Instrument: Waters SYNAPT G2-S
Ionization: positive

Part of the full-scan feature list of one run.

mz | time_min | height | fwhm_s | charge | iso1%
255.120 | 12.61 | 5.7e2 | 233 | - | -
375.250 | 12.61 | 4.2e2 | 33 | - | -
118.065 | 12.61 | 3.9e2 | 28 | - | -
353.209 | 12.61 | 3.8e2 | 68 | - | -
395.240 | 12.61 | 3.1e2 | 53 | - | -
164.108 | 12.61 | 3.0e2 | 52 | - | -
787.676 | 12.61 | 3.0e2 | 45 | - | -
149.024 | 12.61 | 2.4e2 | 41 | - | -
388.392 | 12.61 | 2.4e2 | 45 | - | -
228.232 | 12.61 | 2.4e2 | 40 | - | -
301.075 | 12.67 | 1.6e3 | 258 | - | -
361.147 | 12.67 | 1.4e3 | 241 | - | -
245.100 | 12.67 | 1.2e3 | 238 | - | -
326.378 | 12.67 | 9.4e2 | 80 | - | -
818.670 | 12.67 | 5.1e2 | 28 | - | -
167.118 | 12.67 | 4.8e2 | 52 | - | -
313.162 | 12.67 | 4.6e2 | 113 | - | -
435.168 | 12.67 | 4.5e2 | 128 | - | -
270.978 | 12.67 | 4.5e2 | 23 | - | -
113.071 | 12.67 | 4.0e2 | 52 | - | -
844.776 | 12.67 | 3.7e2 | 36 | - | -
277.103 | 12.67 | 3.3e2 | 56 | - | -
156.081 | 12.67 | 3.0e2 | 85 | - | -
289.066 | 12.67 | 3.0e2 | 36 | - | -
489.190 | 12.67 | 2.9e2 | 33 | - | -
273.132 | 12.67 | 2.6e2 | 36 | - | -
301.074 | 12.75 | 1.4e3 | 45 | - | -
151.123 | 12.75 | 6.1e2 | 181 | - | -
289.154 | 12.75 | 5.4e2 | 44 | - | -
349.184 | 12.75 | 4.1e2 | 23 | - | -
356.191 | 12.75 | 3.5e2 | 52 | - | -
465.172 | 12.75 | 3.2e2 | 43 | - | -
125.108 | 12.81 | 1.4e3 | 230 | - | -
285.131 | 12.81 | 6.9e2 | 69 | - | -
226.159 | 12.81 | 5.2e2 | 68 | - | -
705.509 | 12.81 | 4.9e2 | 60 | - | -
287.147 | 12.81 | 4.2e2 | 85 | - | -
803.641 | 12.81 | 4.1e2 | 15 | - | -
153.114 | 12.81 | 4.0e2 | 89 | - | -
758.217 | 12.81 | 3.1e2 | 45 | - | -
187.145 | 12.81 | 3.0e2 | 60 | - | -
175.098 | 12.81 | 2.9e2 | 96 | - | -
165.103 | 12.81 | 2.8e2 | 25 | - | -
130.160 | 12.81 | 2.5e2 | 36 | - | -
593.221 | 12.81 | 2.5e2 | 49 | - | -
300.883 | 12.81 | 2.1e2 | 48 | - | -
137.108 | 12.87 | 1.0e3 | 198 | - | -
150.103 | 12.87 | 7.9e2 | 169 | - | -
414.270 | 12.87 | 5.6e2 | 80 | - | -
204.124 | 12.87 | 5.0e2 | 25 | - | -
789.598 | 12.87 | 4.5e2 | 60 | - | -
153.103 | 12.87 | 4.2e2 | 221 | - | -
268.850 | 12.87 | 3.8e2 | 35 | - | -
714.229 | 12.87 | 3.6e2 | 20 | - | -
733.529 | 12.87 | 3.5e2 | 16 | - | -
668.616 | 12.87 | 3.2e2 | 25 | - | -
134.097 | 12.87 | 3.0e2 | 65 | - | -
279.193 | 12.87 | 2.5e2 | 20 | - | -
269.209 | 12.87 | 2.1e2 | 25 | - | -
327.177 | 12.87 | 2.0e2 | 41 | - | -
663.452 | 12.94 | 1.7e3 | 16 | - | -
123.092 | 12.94 | 1.5e3 | 226 | - | -
110.072 | 12.94 | 9.0e2 | 153 | - | -
146.981 | 12.94 | 8.0e2 | 185 | - | -
136.088 | 12.94 | 4.2e2 | 76 | - | -
259.913 | 12.94 | 3.9e2 | 28 | - | -
307.188 | 12.94 | 3.8e2 | 23 | - | -
166.134 | 12.94 | 2.3e2 | 40 | - | -
122.097 | 13.00 | 1.5e3 | 230 | - | -
150.977 | 13.00 | 4.7e2 | 57 | - | -
761.553 | 13.00 | 3.9e2 | 16 | - | -
257.100 | 13.00 | 3.9e2 | 32 | - | -
262.113 | 13.00 | 2.8e2 | 45 | - | -
100.957 | 13.00 | 2.8e2 | 41 | - | -
123.941 | 13.08 | 7.7e2 | 48 | - | -
745.601 | 13.08 | 6.6e2 | 17 | - | -
691.489 | 13.08 | 6.0e2 | 37 | - | -
355.278 | 13.08 | 5.4e2 | 45 | - | -
329.229 | 13.08 | 5.1e2 | 181 | - | -
305.157 | 13.08 | 4.0e2 | 32 | - | -
422.885 | 13.08 | 3.6e2 | 20 | - | -
401.142 | 13.08 | 3.3e2 | 35 | - | -
442.298 | 13.08 | 3.3e2 | 40 | - | -
389.252 | 13.08 | 2.8e2 | 28 | - | -
216.923 | 13.14 | 1.0e3 | 101 | - | -
244.922 | 13.14 | 9.3e2 | 24 | - | -
234.894 | 13.14 | 8.2e2 | 48 | - | -
112.896 | 13.14 | 7.3e2 | 165 | - | -
399.177 | 13.14 | 7.2e2 | 15 | - | -
178.123 | 13.14 | 6.7e2 | 70 | - | -
107.061 | 13.14 | 5.0e2 | 214 | - | -
259.095 | 13.14 | 4.5e2 | 44 | - | -
819.789 | 13.14 | 3.6e2 | 15 | - | -
846.696 | 13.14 | 3.4e2 | 37 | - | -
114.894 | 13.14 | 3.3e2 | 100 | - | -
151.099 | 13.14 | 3.2e2 | 120 | - | -
483.177 | 13.22 | 2.0e3 | 20 | - | -
598.835 | 13.22 | 1.9e3 | 15 | - | -
232.897 | 13.22 | 1.8e3 | 92 | - | -
478.836 | 13.22 | 1.6e3 | 15 | - | -
530.847 | 13.22 | 1.5e3 | 15 | - | -
750.784 | 13.22 | 1.3e3 | 17 | - | -
761.569 | 13.22 | 1.3e3 | 24 | 1 | 41
818.773 | 13.22 | 1.3e3 | 15 | - | -
368.871 | 13.22 | 1.3e3 | 20 | - | -
326.887 | 13.22 | 1.2e3 | 15 | - | -
274.874 | 13.22 | 1.2e3 | 24 | - | -
436.857 | 13.22 | 1.2e3 | 24 | - | -
640.821 | 13.22 | 1.2e3 | 15 | - | -
260.897 | 13.22 | 1.1e3 | 20 | - | -
410.849 | 13.22 | 1.0e3 | 15 | - | -
248.870 | 13.22 | 1.0e3 | 52 | - | -
259.916 | 13.22 | 9.9e2 | 28 | - | -
724.781 | 13.22 | 9.0e2 | 24 | - | -
624.844 | 13.22 | 8.7e2 | 15 | - | -
792.767 | 13.22 | 8.4e2 | 15 | - | -
656.794 | 13.22 | 8.2e2 | 20 | - | -
766.755 | 13.22 | 8.2e2 | 28 | - | -
384.844 | 13.22 | 6.9e2 | 20 | - | -
452.832 | 13.22 | 6.6e2 | 105 | - | -
415.150 | 13.22 | 6.3e2 | 24 | - | -
243.941 | 13.22 | 6.0e2 | 37 | - | -
520.819 | 13.22 | 5.7e2 | 40 | - | -
831.680 | 13.22 | 5.5e2 | 20 | - | -
488.871 | 13.22 | 5.2e2 | 20 | - | -
134.072 | 13.22 | 5.1e2 | 110 | - | -
464.860 | 13.22 | 4.9e2 | 15 | - | -
396.871 | 13.22 | 4.8e2 | 32 | - | -
264.844 | 13.22 | 4.7e2 | 48 | - | -
751.800 | 13.22 | 4.4e2 | 28 | - | -
740.748 | 13.22 | 4.3e2 | 20 | - | -
213.111 | 13.28 | 2.3e3 | 153 | - | -
666.822 | 13.28 | 2.3e3 | 12 | - | -
514.873 | 13.28 | 2.2e3 | 12 | - | -
734.808 | 13.28 | 2.1e3 | 15 | - | -
144.983 | 13.28 | 2.1e3 | 149 | - | -
174.938 | 13.28 | 2.1e3 | 20 | - | -
105.954 | 13.28 | 2.1e3 | 53 | - | -
770.846 | 13.28 | 2.0e3 | 12 | - | -
776.793 | 13.28 | 1.3e3 | 15 | - | -
844.773 | 13.28 | 1.2e3 | 12 | - | -
463.876 | 13.28 | 1.1e3 | 15 | - | -
190.912 | 13.28 | 9.4e2 | 20 | - | -
290.074 | 13.28 | 8.6e2 | 28 | - | -
682.797 | 13.28 | 8.6e2 | 20 | - | -
692.831 | 13.28 | 7.4e2 | 24 | - | -
504.845 | 13.28 | 7.1e2 | 15 | - | -
572.834 | 13.28 | 7.0e2 | 35 | - | -
448.886 | 13.28 | 6.5e2 | 15 | - | -
107.967 | 13.28 | 6.3e2 | 53 | - | -
354.894 | 13.28 | 5.8e2 | 15 | - | -
710.803 | 13.28 | 5.3e2 | 20 | - | -
249.048 | 13.28 | 5.2e2 | 20 | - | -
124.923 | 13.28 | 4.9e2 | 32 | - | -
164.144 | 13.28 | 4.9e2 | 133 | - | -
218.919 | 13.28 | 4.5e2 | 45 | - | -
336.838 | 13.28 | 4.0e2 | 37 | - | -
454.829 | 13.28 | 3.8e2 | 35 | - | -
371.163 | 13.34 | 1.5e3 | 20 | - | -
133.064 | 13.42 | 1.1e3 | 23 | - | -
241.884 | 13.48 | 1.6e3 | 12 | - | -
122.965 | 13.48 | 1.4e3 | 16 | - | -
197.917 | 13.48 | 1.4e3 | 16 | - | -
225.911 | 13.48 | 8.0e2 | 12 | - | -
185.885 | 13.48 | 5.6e2 | 12 | - | -
213.889 | 13.55 | 1.1e3 | 16 | - | -
114.964 | 13.55 | 3.6e2 | 68 | - | -
160.964 | 13.61 | 5.4e2 | 32 | - | -
155.959 | 13.61 | 2.3e2 | 59 | - | -
101.986 | 13.61 | 2.0e2 | 15 | - | -
127.980 | 13.69 | 4.5e2 | 24 | - | -
151.948 | 13.69 | 3.8e2 | 44 | - | -
111.969 | 13.75 | 1.1e3 | 32 | - | -
251.901 | 13.75 | 5.0e2 | 24 | - | -
145.930 | 13.75 | 4.3e2 | 36 | - | -
396.794 | 13.75 | 3.7e2 | 52 | - | -
173.871 | 13.75 | 3.6e2 | 31 | - | -
112.979 | 13.75 | 3.2e2 | 40 | - | -
139.964 | 13.75 | 3.0e2 | 55 | - | -
202.894 | 13.75 | 2.7e2 | 36 | - | -
142.967 | 13.80 | 2.2e3 | 43 | - | -
172.977 | 13.80 | 1.6e3 | 32 | - | -
131.951 | 13.80 | 1.6e3 | 32 | - | -
135.992 | 13.80 | 7.2e2 | 47 | - | -
138.961 | 13.80 | 6.8e2 | 36 | - | -
194.928 | 13.80 | 6.1e2 | 51 | - | -
308.861 | 13.80 | 5.8e2 | 44 | - | -
217.860 | 13.80 | 5.0e2 | 44 | - | -
295.837 | 13.80 | 4.4e2 | 32 | - | -
210.942 | 13.80 | 3.9e2 | 28 | - | -
269.876 | 13.80 | 3.7e2 | 28 | - | -
453.784 | 13.80 | 3.3e2 | 39 | - | -
297.836 | 13.80 | 3.1e2 | 24 | - | -
242.892 | 13.80 | 3.1e2 | 44 | - | -
368.831 | 13.80 | 2.9e2 | 52 | - | -
408.788 | 13.80 | 2.9e2 | 24 | - | -
221.895 | 13.80 | 2.8e2 | 31 | - | -
197.901 | 13.80 | 2.4e2 | 39 | - | -
248.888 | 13.80 | 2.3e2 | 31 | - | -
203.893 | 13.80 | 2.2e2 | 31 | - | -
